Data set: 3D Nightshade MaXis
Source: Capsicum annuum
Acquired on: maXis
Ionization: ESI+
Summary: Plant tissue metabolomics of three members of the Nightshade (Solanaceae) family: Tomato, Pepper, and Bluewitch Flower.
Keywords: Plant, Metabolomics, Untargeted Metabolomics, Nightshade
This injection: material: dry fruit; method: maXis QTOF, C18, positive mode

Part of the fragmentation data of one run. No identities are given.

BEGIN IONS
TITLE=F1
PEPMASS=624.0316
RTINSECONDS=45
393.972 53
477.987 62
540.006 129
558.016 50
622.029 999
END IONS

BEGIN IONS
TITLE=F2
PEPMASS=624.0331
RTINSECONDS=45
475.990 51
477.987 67
540.005 140
622.029 999
624.035 42
END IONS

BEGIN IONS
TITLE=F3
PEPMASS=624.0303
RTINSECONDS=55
393.969 54
413.974 41
475.993 43
477.989 85
540.005 152
558.016 50
622.029 999
624.035 40
END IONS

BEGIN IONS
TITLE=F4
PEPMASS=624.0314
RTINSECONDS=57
475.989 50
477.989 71
540.004 155
558.018 43
622.029 999
END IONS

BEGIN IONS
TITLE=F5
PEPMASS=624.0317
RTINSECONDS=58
393.968 52
475.991 42
477.988 65
540.004 158
558.015 55
622.029 999
END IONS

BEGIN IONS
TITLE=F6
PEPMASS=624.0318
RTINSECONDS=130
455.984 45
477.988 83
540.005 162
558.017 61
622.029 999
END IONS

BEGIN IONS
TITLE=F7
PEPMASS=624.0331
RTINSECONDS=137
455.987 43
477.987 60
540.005 167
558.016 66
622.029 999
624.029 47
END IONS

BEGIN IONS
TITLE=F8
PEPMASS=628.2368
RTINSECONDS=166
137.059 292
138.063 54
147.078 85
151.037 87
163.074 148
175.074 999
176.077 121
177.052 68
201.087 69
250.070 66
268.082 62
313.140 55
325.140 90
END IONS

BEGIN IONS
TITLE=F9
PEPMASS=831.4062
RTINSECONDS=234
119.073 42
120.080 63
137.070 117
146.059 127
194.143 50
199.124 64
225.099 47
250.154 999
251.157 219
293.125 80
309.121 48
310.188 200
312.202 65
338.185 243
339.193 44
356.193 85
723.352 57
829.389 118
831.398 42
END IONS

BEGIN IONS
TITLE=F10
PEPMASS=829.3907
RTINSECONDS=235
120.080 50
137.070 52
146.060 64
194.141 41
225.103 47
250.154 999
251.156 166
310.190 136
312.207 53
338.183 145
356.196 79
829.389 90
END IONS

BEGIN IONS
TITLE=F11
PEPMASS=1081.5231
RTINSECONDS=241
137.059 48
145.027 127
177.053 999
178.057 176
243.101 48
305.100 199
END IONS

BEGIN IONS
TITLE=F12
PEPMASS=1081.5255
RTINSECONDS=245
145.027 72
177.053 999
178.056 183
305.101 259
323.113 57
END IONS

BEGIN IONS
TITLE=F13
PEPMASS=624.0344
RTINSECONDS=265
331.954 45
393.969 40
475.988 42
477.989 85
540.004 178
541.001 52
558.015 71
622.027 999
END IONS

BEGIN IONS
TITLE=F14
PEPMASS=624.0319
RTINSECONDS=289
477.988 49
540.006 125
622.029 999
END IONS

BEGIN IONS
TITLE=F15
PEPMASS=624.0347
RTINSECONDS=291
393.969 43
413.973 43
415.966 41
475.991 46
477.986 54
540.006 178
541.007 41
558.019 63
622.029 999
END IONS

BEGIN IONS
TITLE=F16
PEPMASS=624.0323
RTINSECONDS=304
393.970 60
413.973 52
475.992 50
477.987 90
540.006 153
558.017 71
622.028 999
END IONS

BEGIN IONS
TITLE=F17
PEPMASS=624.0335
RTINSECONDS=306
393.969 61
475.992 48
477.990 47
540.004 145
541.011 41
558.016 43
622.029 999
END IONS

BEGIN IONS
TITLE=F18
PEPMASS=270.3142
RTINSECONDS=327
158.190 171
270.314 999
END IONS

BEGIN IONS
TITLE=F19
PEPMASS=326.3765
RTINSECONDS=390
186.221 148
326.377 999
END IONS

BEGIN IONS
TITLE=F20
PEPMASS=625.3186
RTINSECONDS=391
191.106 87
251.127 90
351.959 49
393.971 55
457.987 57
477.987 99
540.008 188
541.012 69
558.014 129
622.030 999
623.031 468
625.314 61
END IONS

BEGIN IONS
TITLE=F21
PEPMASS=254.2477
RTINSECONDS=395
142.157 72
156.174 84
170.188 76
184.166 47
198.183 47
212.235 999
213.239 158
254.247 330
END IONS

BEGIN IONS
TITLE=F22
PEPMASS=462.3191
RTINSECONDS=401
145.028 199
177.054 999
178.057 122
350.156 54
402.259 50
END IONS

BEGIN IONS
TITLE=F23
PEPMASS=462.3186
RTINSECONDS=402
145.028 184
177.054 999
178.056 129
208.134 63
350.156 64
402.260 75
END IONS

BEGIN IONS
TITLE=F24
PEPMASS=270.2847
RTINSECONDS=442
102.090 11
116.106 7
172.167 5
186.184 8
226.252 8
228.268 29
270.282 999
END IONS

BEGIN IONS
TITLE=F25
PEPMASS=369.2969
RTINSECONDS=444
226.250 55
268.262 99
270.279 113
369.295 999
END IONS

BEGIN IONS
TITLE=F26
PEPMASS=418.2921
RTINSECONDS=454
306.167 149
416.271 55
418.291 999
END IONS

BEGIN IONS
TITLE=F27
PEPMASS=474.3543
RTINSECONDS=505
197.078 26
362.229 157
363.230 53
471.360 33
474.355 999
END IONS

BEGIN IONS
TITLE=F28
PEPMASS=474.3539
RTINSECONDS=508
305.128 92
360.214 62
361.190 259
362.196 117
362.227 153
363.230 44
417.251 53
418.261 47
471.327 71
472.339 66
474.354 999
END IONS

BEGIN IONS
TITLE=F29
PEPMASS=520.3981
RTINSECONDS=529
149.094 102
190.122 51
191.105 180
208.062 42
209.116 49
232.131 91
233.135 42
250.142 999
251.147 213
278.136 248
296.146 203
408.273 139
409.273 43
520.399 564
END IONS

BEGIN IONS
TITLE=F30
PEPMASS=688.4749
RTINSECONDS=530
216.139 63
244.132 126
251.092 136
262.144 160
280.152 64
308.145 228
404.201 86
464.226 60
516.329 370
517.331 101
574.332 86
575.335 85
576.342 93
577.346 62
628.451 360
629.457 100
686.460 116
688.473 999
END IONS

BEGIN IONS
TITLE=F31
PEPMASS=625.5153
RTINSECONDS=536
262.110 49
393.962 95
413.973 51
455.983 64
475.994 83
477.986 106
540.004 208
558.010 97
622.029 999
623.031 491
END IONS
